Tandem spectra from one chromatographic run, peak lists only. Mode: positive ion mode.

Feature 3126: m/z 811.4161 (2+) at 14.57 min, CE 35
1222.4702:71
1166.5022:57
1165.5098:185
1164.5173:71
1066.4972:70
1065.4294:50
995.4755:41
802.1943:57
793.6321:137
789.1138:83
788.3845:157
737.4959:317
736.7743:999
728.0828:47
723.6003:46
722.8146:140
680.3613:633
666.3278:127

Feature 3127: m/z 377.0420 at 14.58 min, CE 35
308.9659:999
307.9531:314

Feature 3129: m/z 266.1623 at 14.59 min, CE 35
249.1279:110
248.1475:129
238.0195:60
223.2011:82
222.1262:999
184.2252:112
177.1114:71
123.1635:79

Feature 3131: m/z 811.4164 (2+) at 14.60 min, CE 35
1222.5167:69
1166.5555:56
1165.5115:205
1164.5492:101
1066.4662:84
1065.4253:68
995.4788:51
793.4965:138
789.1340:96
788.3607:169
737.4290:421
736.7298:999
727.9736:56
723.5349:57
722.7416:116
680.5316:651
679.7996:78
666.1893:113

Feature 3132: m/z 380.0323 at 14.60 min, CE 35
311.8999:999

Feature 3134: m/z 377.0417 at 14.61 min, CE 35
309.0323:999
308.1273:344

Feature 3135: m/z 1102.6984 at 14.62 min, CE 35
1084.6143:509
1074.3805:73
1044.4852:299
989.6464:56
893.2847:57
892.3922:107
746.1743:44
666.3103:999
665.2561:715
648.2529:333
647.2343:213
608.3453:91
607.2856:54
504.3058:47
486.3534:162
485.3103:122
339.3407:46

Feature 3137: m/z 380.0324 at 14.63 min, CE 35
311.9813:999

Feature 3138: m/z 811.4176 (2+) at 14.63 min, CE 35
1222.4526:72
1166.5789:51
1165.5350:154
1164.4795:64
1066.5204:58
1065.3912:45
793.6440:64
788.5444:151
737.9117:78
736.9167:999
728.1885:56
723.4493:54
722.8268:56
681.0320:145
680.1783:394
666.4470:115

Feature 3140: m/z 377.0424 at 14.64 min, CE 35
309.0135:999
308.0022:312

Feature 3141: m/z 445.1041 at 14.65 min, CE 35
347.1196:999
303.1472:156

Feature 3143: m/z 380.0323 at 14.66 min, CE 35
311.9492:999

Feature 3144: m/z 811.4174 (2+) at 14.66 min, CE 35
1222.4957:71
1165.5181:176
1164.4653:73
1066.4491:66
1065.4314:44
793.6510:78
788.5098:174
737.8854:60
737.0438:999
736.4391:218
722.9608:161
680.3815:540
666.2311:116

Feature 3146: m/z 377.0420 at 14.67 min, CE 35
308.9819:999
308.0493:346

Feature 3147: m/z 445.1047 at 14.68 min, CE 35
347.1580:999
303.1356:169

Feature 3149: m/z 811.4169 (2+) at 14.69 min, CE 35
1222.5591:77
1166.5557:65
1165.5051:190
1164.4285:72
1066.5031:62
1065.4409:44
995.4871:45
794.3231:50
793.6876:85
788.5956:230
737.9243:59
736.9227:999
728.1119:41
722.9490:122
680.3730:580
666.3565:163

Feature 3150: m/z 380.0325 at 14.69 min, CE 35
311.9131:999

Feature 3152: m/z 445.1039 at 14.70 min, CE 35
347.1125:999
303.2542:158

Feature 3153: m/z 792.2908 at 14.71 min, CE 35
775.1484:42
774.1508:304
756.3929:103
630.2233:70
468.2107:999
450.2098:424
432.1985:118
414.1783:91
309.1021:121
291.0613:84
232.1034:67

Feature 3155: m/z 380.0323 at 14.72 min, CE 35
311.9074:999

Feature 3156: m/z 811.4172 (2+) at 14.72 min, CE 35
1222.5244:91
1166.4242:55
1165.4987:197
1164.4832:73
1066.4243:74
1065.4590:48
794.0504:80
793.3535:51
788.4972:262
737.4954:282
736.7805:999
728.4643:60
723.0254:187
680.5245:380
679.8981:186
666.2011:125

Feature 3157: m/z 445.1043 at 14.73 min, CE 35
347.1177:999
303.2335:179

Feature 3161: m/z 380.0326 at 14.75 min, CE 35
311.9010:999

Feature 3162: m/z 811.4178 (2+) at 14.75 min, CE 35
1222.4716:90
1166.3948:42
1165.4958:131
1164.6731:103
1066.4193:79
802.0320:73
793.6740:87
788.4565:272
737.0939:999
736.4510:225
722.9922:122
681.5338:42
680.5104:507
679.8553:122
666.3610:152

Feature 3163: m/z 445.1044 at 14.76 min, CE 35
347.1212:999
303.2081:174

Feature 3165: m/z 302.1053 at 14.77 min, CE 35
284.0659:64
240.9911:76
184.0734:97
181.0752:999

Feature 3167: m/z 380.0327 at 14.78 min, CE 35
311.9304:999

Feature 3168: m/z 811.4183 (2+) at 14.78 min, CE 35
1222.4740:65
1166.4926:45
1165.5144:130
1164.4921:61
1066.5300:49
793.6571:71
788.4791:159
736.9386:999
728.0538:55
722.9944:111
680.4850:366
679.8785:84
666.2907:79

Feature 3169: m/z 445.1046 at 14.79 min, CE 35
347.1089:999
303.1904:174

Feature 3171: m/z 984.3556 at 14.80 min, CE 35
966.1765:952
948.2324:175
822.1744:988
804.1969:264
785.8870:138
768.2993:79
660.2594:69
642.0885:99
501.1063:135
500.2807:113
498.1345:64
484.0580:140
466.2598:98
338.9292:659
322.2045:999
321.3668:219
304.2820:503
286.2508:88

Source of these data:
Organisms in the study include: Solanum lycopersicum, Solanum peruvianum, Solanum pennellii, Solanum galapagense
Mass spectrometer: LTQ-FT (Thermo Fisher Scientific)
Sample: organism: Solanum lycopersicum; tissue: fruit; cultivar: Micro-Tom
Study: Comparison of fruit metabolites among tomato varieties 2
